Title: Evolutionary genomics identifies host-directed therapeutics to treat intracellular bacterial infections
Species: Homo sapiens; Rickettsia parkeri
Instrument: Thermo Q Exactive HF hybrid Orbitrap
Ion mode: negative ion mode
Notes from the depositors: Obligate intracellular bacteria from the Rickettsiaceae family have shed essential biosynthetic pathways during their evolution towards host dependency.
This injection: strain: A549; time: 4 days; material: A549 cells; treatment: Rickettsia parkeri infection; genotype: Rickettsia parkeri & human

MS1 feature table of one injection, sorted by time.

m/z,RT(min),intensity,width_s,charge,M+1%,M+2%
255.096,7.78,1.1e5,7,-,-,-
228.080,7.78,1.0e5,3,-,-,-
248.976,7.79,3.1e5,14,-,-,-
317.047,7.79,3.0e5,4,-,-,-
248.054,7.79,2.8e5,5,-,-,-
316.041,7.79,1.5e5,7,-,-,-
161.045,7.80,9.8e4,10,-,-,-
180.982,7.81,2.9e5,3,-,-,-
231.135,7.81,9.5e4,7,-,-,-
346.102,7.82,2.4e5,5,-,-,-
384.793,7.82,1.6e5,12,-,-,-
385.069,7.82,1.3e5,3,-,-,-
520.887,7.82,1.2e5,8,-,-,-
112.911,7.82,9.8e4,9,-,-,-
278.115,7.82,3.7e5,5,-,-,-
68.996,7.84,2.8e5,8,-,-,-
112.648,7.85,4.2e5,2,-,-,-
113.325,7.85,4.2e5,2,-,-,-
726.878,7.85,9.8e4,8,-,-,-
116.072,7.85,1.1e5,7,-,-,-
191.995,7.86,2.6e5,7,-,-,-
188.000,7.86,1.7e5,8,-,-,-
316.969,7.86,1.6e5,4,-,-,-
316.926,7.87,1.6e5,4,-,-,-
201.054,7.87,1.3e5,10,-,-,-
227.077,7.87,1.2e6,10,1,10,-
225.062,7.87,9.9e5,7,1,10,-
179.056,7.87,8.8e5,7,-,-,-
124.007,7.87,5.3e5,10,-,-,-
249.033,7.87,4.2e5,7,-,-,-
242.028,7.87,1.0e5,4,-,-,-
174.041,7.88,3.0e5,5,-,-,-
187.109,7.88,2.4e5,9,-,-,-
259.982,7.88,1.2e5,2,-,-,-
691.881,7.88,9.3e4,7,-,-,-
217.119,7.89,4.5e5,3,-,-,-
133.067,7.89,2.6e5,9,-,-,-
115.921,7.89,2.2e5,7,-,-,-
285.107,7.89,1.8e5,5,-,-,-
120.012,7.89,1.2e5,5,-,-,-
128.035,7.89,5.7e5,11,-,-,-
113.325,7.89,2.1e5,3,-,-,-
97.012,7.89,1.3e5,9,-,-,-
113.009,7.92,7.6e5,3,-,-,-
316.840,7.92,2.0e5,4,-,-,-
259.130,7.93,2.3e5,3,-,-,-
126.905,7.93,6.4e5,8,-,-,-
100.934,7.93,1.5e5,12,-,-,-
245.114,7.93,1.3e5,3,-,-,-
258.916,7.94,1.0e5,20,-,-,-
241.081,7.95,1.8e5,2,-,-,-
173.093,7.96,1.2e6,2,1,7,-
247.039,7.96,1.9e5,3,-,-,-
266.989,7.96,1.4e5,8,-,-,-
173.926,7.96,1.0e5,8,-,-,-
135.030,7.96,8.1e5,1,-,-,-
442.894,7.96,2.0e5,6,1,9,25
578.869,7.96,1.5e5,4,-,-,-
646.857,7.96,1.1e5,3,-,-,-
126.905,7.98,6.5e5,2,-,-,-
199.001,7.98,5.1e5,6,1,5,3
90.988,7.98,2.1e5,2,-,-,-
394.891,7.98,1.8e5,6,-,-,-
510.881,7.98,1.7e5,4,-,-,-
458.889,7.98,1.5e5,6,-,-,-
399.273,7.98,1.1e5,3,1,23,-
308.916,7.98,9.3e4,9,-,-,-
390.902,7.98,1.6e5,12,-,-,-
526.876,7.98,1.0e5,5,-,-,-
166.975,7.99,1.3e5,6,-,-,-
258.146,7.99,5.6e5,3,1,12,-
326.903,7.99,1.0e5,12,-,-,-
112.963,8.00,2.4e5,2,-,-,-
132.868,8.01,9.6e5,7,-,-,-
134.865,8.01,7.6e5,6,-,-,-
259.130,8.01,5.4e5,3,1,11,-
373.066,8.01,1.3e5,3,-,-,-
305.079,8.01,3.6e5,3,1,8,-
91.019,8.01,2.4e5,4,-,-,-
441.054,8.01,9.3e4,3,1,17,-
136.863,8.03,2.7e5,7,-,-,-
129.976,8.03,2.6e5,10,-,-,-
285.107,8.05,2.0e5,3,1,12,-
88.040,8.05,4.1e5,1,-,-,-
220.007,8.06,1.2e5,5,-,-,-
203.017,8.06,5.5e5,8,-,-,-
192.989,8.06,1.3e5,3,-,-,-
130.062,8.07,8.8e5,3,1,5,-
102.957,8.07,5.7e5,6,-,-,-
198.050,8.07,5.2e5,3,1,5,-
176.000,8.07,4.5e5,3,-,-,-
334.025,8.07,1.8e5,3,-,-,-
266.038,8.07,1.6e5,3,-,-,-
402.012,8.07,1.0e5,3,-,-,-
261.029,8.08,1.1e6,3,1,6,4
235.076,8.08,6.7e5,3,1,11,-
245.114,8.08,5.4e5,3,1,11,-
173.093,8.08,3.8e5,3,-,-,-
187.109,8.08,2.2e5,3,-,-,-
276.102,8.08,1.9e5,3,-,-,-
172.958,8.08,1.7e5,5,-,-,-
191.050,8.08,1.6e5,3,-,-,-
288.157,8.08,1.3e5,3,-,-,-
188.021,8.08,9.5e4,3,-,-,-
227.104,8.08,9.3e4,3,-,-,-
140.986,8.08,6.3e5,4,-,-,-
420.118,8.08,5.2e5,3,1,17,-
324.054,8.08,3.8e5,3,1,15,-
179.056,8.08,3.7e5,4,1,8,-
165.022,8.08,3.4e5,4,-,-,-
159.047,8.08,3.1e5,3,-,-,-
225.062,8.08,2.5e5,4,-,-,-
120.012,8.08,2.3e5,4,-,-,-
321.035,8.08,2.0e5,3,-,-,-
349.102,8.08,1.8e5,3,-,-,-
128.959,8.08,1.1e5,17,-,-,-
239.077,8.08,1.0e5,6,-,-,-
61.988,8.09,1.2e6,3,-,-,-
105.019,8.09,2.4e5,4,-,-,-
195.051,8.09,1.8e5,5,-,-,-
117.019,8.09,1.8e5,12,-,-,-
268.059,8.09,1.8e5,3,-,-,-
233.971,8.09,1.3e5,3,-,-,-
308.099,8.09,1.3e5,3,-,-,-
113.007,8.09,1.2e5,3,-,-,-
99.926,8.09,1.2e5,4,-,-,-
301.152,8.09,1.0e5,3,-,-,-
149.045,8.09,9.8e4,4,-,-,-
185.093,8.10,1.2e6,3,1,9,-
287.052,8.10,9.7e5,3,1,9,-
113.024,8.10,8.0e5,3,-,-,-
403.165,8.10,7.7e5,3,1,18,-
161.045,8.10,7.4e5,3,1,7,-
116.928,8.10,5.6e5,9,-,-,-
232.931,8.10,5.6e5,6,1,17,-
236.990,8.10,5.2e5,3,1,4,-
115.004,8.10,4.4e5,4,1,7,-
177.034,8.10,3.6e5,3,-,-,-
274.974,8.10,3.6e5,4,1,16,-
211.082,8.10,3.6e5,3,-,-,-
254.926,8.10,2.9e5,12,-,-,-
322.914,8.10,2.5e5,12,-,-,-
94.995,8.10,2.0e5,6,-,-,-
400.146,8.10,2.0e5,2,-,-,-
111.020,8.10,1.7e5,3,-,-,-
509.273,8.10,1.5e5,3,-,-,-
187.047,8.10,1.2e5,3,-,-,-
89.276,8.10,1.1e5,3,-,-,-
282.146,8.10,1.1e5,4,-,-,-
256.130,8.10,1.1e5,3,-,-,-
119.035,8.10,1.1e5,4,-,-,-
173.982,8.10,1.0e5,4,-,-,-
374.109,8.10,1.0e5,3,-,-,-
215.104,8.11,1.2e6,4,1,10,-
187.942,8.11,6.7e5,6,-,-,-
102.957,8.11,6.3e5,3,-,-,-
447.136,8.11,4.9e5,4,1,20,-
425.092,8.11,3.8e5,3,1,13,-
232.944,8.11,3.2e5,9,-,-,-
134.047,8.11,3.0e5,13,-,-,-
229.937,8.11,2.8e5,6,-,-,-
75.009,8.11,2.7e5,73,-,-,-
135.059,8.11,2.4e5,6,-,-,-
78.959,8.11,2.3e5,12,-,-,-
328.048,8.11,1.6e5,4,-,-,-
237.088,8.11,1.3e5,2,-,-,-
226.961,8.11,1.1e5,4,-,-,-
282.043,8.11,1.1e5,4,-,-,-
515.210,8.11,1.1e5,2,-,-,-
726.380,8.11,9.3e4,3,-,-,-
126.905,8.11,7.4e5,10,-,-,-
374.094,8.11,7.2e5,3,1,13,-
196.073,8.11,6.0e5,3,1,12,-
154.966,8.11,5.0e5,2,-,-,-
87.009,8.11,3.4e5,85,-,-,-
230.115,8.11,2.5e5,3,-,-,-
274.141,8.11,2.4e5,3,-,-,-
144.992,8.11,1.6e5,11,-,-,-
233.930,8.11,1.6e5,6,-,-,-
147.030,8.11,1.1e5,3,-,-,-
127.001,8.11,9.8e4,5,-,-,-
244.130,8.12,1.0e6,2,1,11,-
164.957,8.12,6.3e5,15,-,-,-
267.146,8.12,2.8e5,4,-,-,-
262.087,8.12,2.2e5,2,-,-,-
217.048,8.12,1.8e5,12,-,-,-
217.030,8.12,1.5e5,7,-,-,-
300.932,8.12,1.2e5,14,-,-,-
405.236,8.12,1.1e5,3,-,-,-
259.013,8.12,1.1e5,3,-,-,-
312.885,8.12,9.6e4,9,-,-,-
395.207,8.13,1.0e5,3,-,-,-
80.975,8.13,3.5e5,15,-,-,-
91.020,8.13,2.5e5,4,-,-,-
92.928,8.13,1.5e5,10,-,-,-
215.033,8.14,4.1e5,9,-,-,-
146.966,8.15,1.7e5,7,-,-,-
119.947,8.15,1.6e5,6,-,-,-
94.925,8.15,1.2e5,8,-,-,-
208.935,8.15,1.1e5,6,-,-,-
325.065,8.16,5.0e5,2,1,12,-
393.053,8.16,1.6e5,2,-,-,-
279.099,8.16,1.0e5,3,-,-,-
162.839,8.16,3.0e5,5,-,-,-
285.073,8.16,2.6e5,2,1,15,-
401.060,8.16,1.4e5,3,-,-,-
445.024,8.16,1.2e5,2,-,-,-
423.043,8.16,1.1e5,3,-,-,-
415.035,8.16,9.6e4,2,-,-,-
61.988,8.17,7.2e5,3,-,-,-
160.842,8.17,3.3e5,5,-,-,-
378.098,8.17,1.0e5,2,1,15,-
164.836,8.17,9.6e4,5,-,-,-
91.020,8.18,1.9e5,3,-,-,-
242.078,8.18,1.2e5,3,-,-,-
78.959,8.20,2.1e5,2,-,-,-
275.054,8.20,8.1e5,3,1,10,27
191.050,8.20,2.1e5,3,-,-,-
277.086,8.20,1.7e5,4,-,-,-
239.077,8.20,1.1e5,3,-,-,-
116.928,8.21,4.0e5,1,-,-,-
235.076,8.22,1.2e5,4,-,-,-
110.985,8.23,5.6e5,1,-,-,-
263.071,8.23,2.1e5,3,-,-,-
78.959,8.24,4.7e5,3,-,-,-
244.130,8.24,3.8e5,3,1,12,-
254.026,8.24,2.4e5,4,-,-,-
203.029,8.24,1.2e5,4,-,-,-
238.010,8.24,5.7e5,4,1,6,-
176.010,8.24,4.8e5,4,1,5,32
173.093,8.24,2.6e5,3,1,8,-
305.997,8.24,1.9e5,4,-,-,-
61.988,8.25,7.2e5,4,-,-,-
316.151,8.25,4.1e5,3,1,12,-
216.028,8.25,3.6e5,3,-,-,-
258.979,8.25,3.4e5,3,1,17,-
327.079,8.25,3.4e5,3,1,7,-
74.025,8.25,2.8e5,3,-,-,-
127.001,8.25,1.3e5,4,-,-,-
72.009,8.25,1.1e5,3,-,-,-
395.066,8.25,1.1e5,3,-,-,-
154.028,8.25,9.1e4,3,-,-,-
430.157,8.26,5.2e5,3,1,17,-
230.043,8.26,2.9e5,3,-,-,-
308.125,8.26,1.8e5,3,-,-,-
418.112,8.26,1.5e5,3,-,-,-
202.997,8.26,1.4e5,9,-,-,-
320.013,8.26,1.1e5,4,-,-,-
374.094,8.27,5.1e5,3,1,14,-
252.025,8.27,3.3e5,4,1,7,-
82.972,8.27,1.6e5,37,-,-,-
271.057,8.27,1.5e5,3,-,-,-
445.119,8.27,1.4e5,3,-,-,-
193.065,8.27,1.3e5,3,-,-,-
311.099,8.27,1.1e5,3,-,-,-
357.104,8.27,6.6e5,3,1,14,4
423.091,8.27,4.6e5,3,1,13,28
185.007,8.27,2.3e5,5,-,-,-
168.944,8.27,1.2e5,10,-,-,-
401.060,8.27,1.1e5,3,-,-,-
409.075,8.27,9.5e4,3,-,-,-
78.959,8.28,9.1e5,5,-,-,-
80.975,8.28,4.2e5,35,-,-,-
267.099,8.28,3.3e5,3,1,11,-
251.913,8.28,1.0e5,10,-,-,-
138.971,8.29,7.4e5,3,-,-,-
230.944,8.29,2.5e5,10,-,-,-
94.981,8.29,1.4e5,3,-,-,-
208.962,8.30,2.8e5,9,-,-,-
222.978,8.31,4.2e5,5,-,-,-
178.973,8.31,3.1e5,10,-,-,-
190.018,8.31,2.6e5,4,-,-,-
112.040,8.31,1.9e5,4,-,-,-
302.010,8.31,1.8e5,3,-,-,-
210.910,8.31,1.0e5,4,-,-,-
256.991,8.32,1.4e5,2,-,-,-
78.959,8.33,6.8e5,2,-,-,-
421.102,8.33,1.2e5,5,1,26,-
159.077,8.34,9.9e5,4,1,6,-
309.109,8.34,6.1e5,5,1,14,-
91.020,8.34,1.9e5,4,-,-,-
177.079,8.34,1.2e5,2,-,-,-
133.044,8.34,1.2e5,9,-,-,-
199.016,8.34,1.1e5,4,-,-,-
311.008,8.34,9.8e4,4,-,-,-
143.046,8.34,9.0e5,6,1,5,-
360.087,8.34,8.0e5,3,1,14,3
289.027,8.34,6.8e5,5,1,8,14
355.075,8.34,3.7e5,5,1,12,10
245.021,8.34,2.2e5,5,-,-,-
296.992,8.34,1.3e5,5,-,-,-
90.988,8.35,2.6e5,10,-,-,-
334.071,8.35,1.5e5,3,-,-,-
407.086,8.35,1.1e5,4,-,-,-
295.094,8.36,8.2e5,4,1,14,-
240.030,8.36,2.2e5,5,-,-,-
271.956,8.36,1.3e5,6,-,-,-
275.011,8.37,2.5e5,6,-,-,-
315.096,8.37,1.8e5,3,-,-,-
381.145,8.37,9.7e4,3,-,-,-
236.078,8.37,2.1e5,3,-,-,-
219.955,8.37,1.6e5,4,-,-,-
302.136,8.37,1.5e5,6,-,-,-
305.045,8.37,1.5e5,4,-,-,-
173.093,8.37,1.0e5,3,-,-,-
116.928,8.38,6.5e5,23,-,-,-
115.004,8.38,6.4e5,5,1,6,-
288.120,8.38,1.2e5,3,-,-,-
300.084,8.38,1.0e5,2,-,-,-
260.958,8.38,9.3e4,2,-,-,-
61.988,8.39,9.6e5,8,-,-,-
164.957,8.39,6.1e5,13,-,-,-
359.194,8.39,2.2e5,3,1,19,-
221.903,8.39,2.2e5,12,-,-,-
215.033,8.39,1.8e5,4,-,-,-
186.934,8.39,1.4e5,5,-,-,-
188.942,8.39,1.1e5,13,-,-,-
192.034,8.39,1.1e5,3,-,-,-
298.931,8.39,1.0e5,10,-,-,-
147.030,8.39,9.1e4,25,-,-,-
187.942,8.39,9.2e5,15,-,-,-
232.932,8.39,7.6e5,16,1,21,-
126.905,8.39,7.5e5,19,-,-,-
245.114,8.39,7.1e5,3,-,-,-
179.056,8.39,1.9e5,7,1,9,-
395.170,8.39,1.5e5,2,-,-,-
260.125,8.39,1.1e5,2,-,-,-
379.092,8.39,9.9e4,3,-,-,-
267.099,8.40,3.4e5,3,1,11,-
248.071,8.40,9.2e4,2,-,-,-
211.001,8.41,2.5e5,4,-,-,-
332.146,8.41,1.3e5,3,-,-,-
560.177,8.41,1.2e5,3,-,-,-
445.131,8.41,1.2e6,3,1,18,4
480.113,8.41,5.9e5,3,1,16,4
494.128,8.41,4.8e5,3,1,17,101
516.157,8.41,3.7e5,3,1,21,-
548.100,8.41,1.3e5,4,1,20,-
68.996,8.41,1.2e5,51,-,-,-
244.130,8.42,9.4e5,3,1,9,-
382.136,8.42,2.1e5,3,1,16,-
116.035,8.42,1.6e5,49,-,-,-
377.086,8.44,2.8e5,3,1,15,29
290.088,8.44,1.8e5,9,1,14,-
241.011,8.44,1.4e5,5,-,-,-
387.115,8.45,2.1e5,3,-,-,-
160.061,8.45,1.6e5,3,-,-,-
326.065,8.45,1.4e5,3,-,-,-
132.868,8.46,5.3e5,7,-,-,-
196.028,8.46,1.8e5,2,-,-,-
321.049,8.46,1.2e5,7,-,-,-
308.125,8.46,3.9e5,3,1,12,-
315.167,8.46,1.1e5,3,-,-,-
243.099,8.48,1.1e6,3,1,11,-
277.070,8.48,3.8e5,3,1,10,33
241.093,8.48,1.7e5,3,-,-,-
61.988,8.48,7.1e5,12,-,-,-
189.088,8.48,4.9e5,4,1,9,-
232.944,8.48,1.7e5,10,-,-,-
162.839,8.50,2.9e5,5,-,-,-
160.842,8.50,2.8e5,6,-,-,-
243.028,8.50,1.8e5,6,-,-,-
184.976,8.50,1.0e5,3,-,-,-
164.836,8.50,9.2e4,5,-,-,-
154.928,8.51,2.7e5,8,-,-,-
167.016,8.51,1.3e5,4,-,-,-
216.928,8.53,3.1e5,13,-,-,-
233.155,8.53,2.7e5,77,-,-,-
336.888,8.53,1.1e5,7,-,-,-
360.035,8.53,1.1e5,3,-,-,-
263.071,8.53,9.7e4,2,-,-,-
89.024,8.53,1.2e6,20,-,-,-
270.066,8.53,8.8e5,2,1,6,5
240.076,8.53,8.5e5,3,1,7,5
292.048,8.53,5.9e5,3,1,5,5
164.039,8.53,4.9e5,3,-,-,-
194.946,8.53,4.0e5,9,-,-,-
208.066,8.53,3.9e5,2,-,-,-
345.185,8.53,3.4e5,2,1,11,-
367.167,8.53,3.0e5,2,-,-,-
230.047,8.53,2.2e5,3,-,-,-
308.064,8.53,1.8e5,3,-,-,-
167.057,8.53,1.5e5,2,-,-,-
210.063,8.53,1.3e5,2,-,-,-
412.007,8.53,1.3e5,3,-,-,-
390.025,8.53,1.2e5,2,-,-,-
344.179,8.53,1.0e5,2,-,-,-
173.088,8.53,9.9e4,2,-,-,-
126.905,8.54,8.3e5,31,-,-,-
359.023,8.54,2.3e5,3,1,14,-
91.019,8.55,2.7e5,11,-,-,-
366.215,8.55,2.5e5,4,1,24,-
340.140,8.55,1.7e5,2,-,-,-
314.906,8.55,1.4e5,8,-,-,-
555.232,8.55,1.1e5,3,-,-,-
318.158,8.56,2.1e5,2,-,-,-
176.936,8.56,1.7e5,9,-,-,-
345.171,8.56,1.7e5,2,-,-,-
265.094,8.56,1.3e5,3,-,-,-
286.068,8.56,1.1e5,4,-,-,-
